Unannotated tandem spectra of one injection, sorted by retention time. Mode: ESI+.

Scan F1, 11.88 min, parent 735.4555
mz 735.454 i 1.000 / mz 733.560 i 0.180 / mz 677.438 i 0.163 / mz 601.349 i 0.131 / mz 498.537 i 0.140 / mz 467.572 i 0.131 / mz 248.102 i 0.154 / mz 242.962 i 0.150 / mz 216.921 i 0.137 / mz 164.008 i 0.133

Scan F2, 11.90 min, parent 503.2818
mz 503.282 i 1.000 / mz 501.375 i 0.182 / mz 483.440 i 0.118 / mz 361.133 i 0.116 / mz 210.176 i 0.118 / mz 192.108 i 0.126 / mz 175.034 i 0.136 / mz 162.049 i 0.186 / mz 109.077 i 0.155 / mz 93.069 i 0.141

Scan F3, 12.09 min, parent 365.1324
mz 349.318 i 1.000 / mz 302.787 i 0.600 / mz 289.923 i 0.612 / mz 246.184 i 0.625 / mz 226.944 i 0.575 / mz 214.986 i 0.737 / mz 165.926 i 0.625 / mz 162.044 i 0.625 / mz 147.115 i 0.712 / mz 132.997 i 0.712

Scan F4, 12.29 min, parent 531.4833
mz 531.487 i 1.000 / mz 486.419 i 0.155 / mz 465.246 i 0.136 / mz 395.179 i 0.132 / mz 226.949 i 0.155 / mz 222.225 i 0.136 / mz 218.913 i 0.129 / mz 176.064 i 0.139 / mz 135.119 i 0.151 / mz 90.979 i 0.141

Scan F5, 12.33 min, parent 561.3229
mz 561.324 i 1.000 / mz 559.518 i 0.268 / mz 559.383 i 0.576 / mz 558.480 i 0.299 / mz 489.203 i 0.136 / mz 487.332 i 0.145 / mz 385.300 i 0.149 / mz 241.102 i 0.160 / mz 234.901 i 0.141 / mz 215.158 i 0.128

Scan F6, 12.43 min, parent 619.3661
mz 619.367 i 1.000 / mz 617.461 i 0.253 / mz 616.587 i 0.180 / mz 531.306 i 0.148 / mz 394.019 i 0.145 / mz 341.359 i 0.145 / mz 256.963 i 0.163 / mz 206.055 i 0.175 / mz 147.126 i 0.143 / mz 82.947 i 0.148

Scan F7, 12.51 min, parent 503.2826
mz 503.282 i 1.000 / mz 500.503 i 0.125 / mz 457.280 i 0.135 / mz 437.249 i 0.119 / mz 407.748 i 0.133 / mz 307.086 i 0.127 / mz 177.163 i 0.118 / mz 176.067 i 0.137 / mz 174.049 i 0.125 / mz 65.003 i 0.123

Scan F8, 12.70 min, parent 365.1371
mz 297.057 i 0.430 / mz 226.950 i 0.599 / mz 184.887 i 0.430 / mz 184.175 i 0.500 / mz 183.183 i 0.493 / mz 163.000 i 0.380 / mz 162.050 i 0.437 / mz 161.017 i 0.380 / mz 158.968 i 1.000 / mz 90.978 i 0.866

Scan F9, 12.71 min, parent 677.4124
mz 677.412 i 1.000 / mz 675.858 i 0.160 / mz 675.462 i 0.169 / mz 671.992 i 0.141 / mz 629.566 i 0.151 / mz 403.964 i 0.205 / mz 342.050 i 0.132 / mz 333.251 i 0.139 / mz 230.183 i 0.216 / mz 200.118 i 0.179

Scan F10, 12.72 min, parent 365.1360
mz 363.211 i 0.911 / mz 349.319 i 0.702 / mz 304.900 i 0.761 / mz 199.003 i 0.970 / mz 183.186 i 1.000 / mz 162.048 i 0.657 / mz 142.165 i 0.657 / mz 135.079 i 0.970 / mz 90.977 i 0.896 / mz 81.069 i 0.955

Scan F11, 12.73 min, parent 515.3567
mz 515.356 i 1.000 / mz 513.421 i 0.271 / mz 469.318 i 0.190 / mz 457.274 i 0.140 / mz 347.180 i 0.135 / mz 243.943 i 0.162 / mz 168.971 i 0.148 / mz 162.067 i 0.129 / mz 158.969 i 0.131 / mz 135.118 i 0.156

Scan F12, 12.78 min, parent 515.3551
mz 515.353 i 1.000 / mz 503.701 i 0.130 / mz 470.316 i 0.154 / mz 469.306 i 0.141 / mz 222.143 i 0.128 / mz 208.209 i 0.136 / mz 184.894 i 0.145 / mz 164.927 i 0.128 / mz 107.973 i 0.126 / mz 96.924 i 0.134

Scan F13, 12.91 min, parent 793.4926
mz 793.496 i 1.000 / mz 756.217 i 0.216 / mz 618.357 i 0.219 / mz 607.676 i 0.216 / mz 537.406 i 0.245 / mz 506.346 i 0.203 / mz 317.140 i 0.203 / mz 279.082 i 0.209 / mz 267.173 i 0.242 / mz 130.160 i 0.252

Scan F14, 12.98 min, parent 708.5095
mz 705.437 i 0.160 / mz 664.454 i 0.541 / mz 663.452 i 0.690 / mz 609.401 i 0.152 / mz 608.391 i 0.430 / mz 607.391 i 1.000 / mz 552.332 i 0.233 / mz 551.328 i 0.765 / mz 495.264 i 0.487 / mz 439.140 i 0.134

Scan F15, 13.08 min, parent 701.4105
mz 701.409 i 1.000 / mz 699.460 i 0.185 / mz 698.436 i 0.197 / mz 685.431 i 0.131 / mz 683.413 i 0.137 / mz 511.307 i 0.124 / mz 476.307 i 0.120 / mz 445.242 i 0.137 / mz 331.206 i 0.149 / mz 186.124 i 0.143

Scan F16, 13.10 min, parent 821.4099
mz 703.449 i 0.053 / mz 687.456 i 0.188 / mz 686.438 i 0.546 / mz 685.435 i 1.000 / mz 488.862 i 0.054 / mz 488.343 i 0.048 / mz 244.171 i 0.053 / mz 162.101 i 0.055 / mz 158.154 i 0.050 / mz 156.133 i 0.056

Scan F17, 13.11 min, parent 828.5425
mz 688.451 i 0.123 / mz 686.438 i 0.140 / mz 685.474 i 0.138 / mz 685.429 i 0.268 / mz 607.380 i 0.167 / mz 169.169 i 0.115 / mz 167.101 i 0.170 / mz 166.097 i 1.000 / mz 165.111 i 0.310 / mz 124.085 i 0.178

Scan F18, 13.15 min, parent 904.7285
mz 904.728 i 0.123 / mz 664.453 i 0.112 / mz 663.451 i 0.479 / mz 608.380 i 0.133 / mz 607.390 i 0.177 / mz 551.332 i 0.100 / mz 362.923 i 0.178 / mz 243.288 i 0.153 / mz 242.284 i 1.000 / mz 241.177 i 0.175

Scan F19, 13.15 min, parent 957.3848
mz 687.450 i 0.130 / mz 686.435 i 0.198 / mz 685.430 i 0.536 / mz 604.402 i 0.123 / mz 359.110 i 0.148 / mz 295.161 i 0.140 / mz 294.940 i 0.488 / mz 226.952 i 1.000 / mz 158.963 i 0.232 / mz 90.977 i 0.232

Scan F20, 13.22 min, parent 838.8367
mz 498.892 i 0.241 / mz 430.911 i 0.457 / mz 363.927 i 0.288 / mz 362.926 i 0.665 / mz 227.950 i 0.197 / mz 226.950 i 1.000 / mz 179.125 i 0.197 / mz 178.119 i 0.611 / mz 177.112 i 0.272 / mz 172.095 i 0.241

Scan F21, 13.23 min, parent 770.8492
mz 685.437 i 0.141 / mz 430.904 i 0.137 / mz 410.859 i 0.117 / mz 362.925 i 0.503 / mz 359.927 i 0.143 / mz 355.899 i 0.133 / mz 257.108 i 0.141 / mz 226.951 i 1.000 / mz 111.087 i 0.127 / mz 110.072 i 0.215

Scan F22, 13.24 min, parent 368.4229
mz 368.424 i 1.000 / mz 325.329 i 0.096 / mz 324.325 i 0.453 / mz 266.990 i 0.057 / mz 243.935 i 0.056 / mz 231.825 i 0.063 / mz 190.093 i 0.057 / mz 186.911 i 0.073 / mz 184.889 i 0.056 / mz 184.165 i 0.057

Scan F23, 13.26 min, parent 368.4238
mz 368.424 i 1.000 / mz 366.414 i 0.074 / mz 325.332 i 0.115 / mz 324.323 i 0.511 / mz 280.069 i 0.071 / mz 214.848 i 0.083 / mz 213.117 i 0.074 / mz 164.025 i 0.074 / mz 102.061 i 0.102 / mz 95.087 i 0.071

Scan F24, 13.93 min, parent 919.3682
mz 841.569 i 0.577 / mz 820.845 i 0.590 / mz 791.792 i 0.628 / mz 735.747 i 0.577 / mz 654.053 i 1.000 / mz 652.798 i 0.808 / mz 644.025 i 0.654 / mz 469.372 i 0.885 / mz 211.148 i 0.872 / mz 115.031 i 0.705

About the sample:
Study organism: Homo sapiens
Mass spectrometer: maXis
Study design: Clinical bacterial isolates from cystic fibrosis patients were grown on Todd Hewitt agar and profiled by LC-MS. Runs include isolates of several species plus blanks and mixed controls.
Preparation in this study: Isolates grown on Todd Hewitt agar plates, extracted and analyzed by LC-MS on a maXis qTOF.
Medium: Todd Hewitt agar
Material: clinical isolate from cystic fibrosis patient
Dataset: CF Strains Todd Hewitt Agar
MassIVE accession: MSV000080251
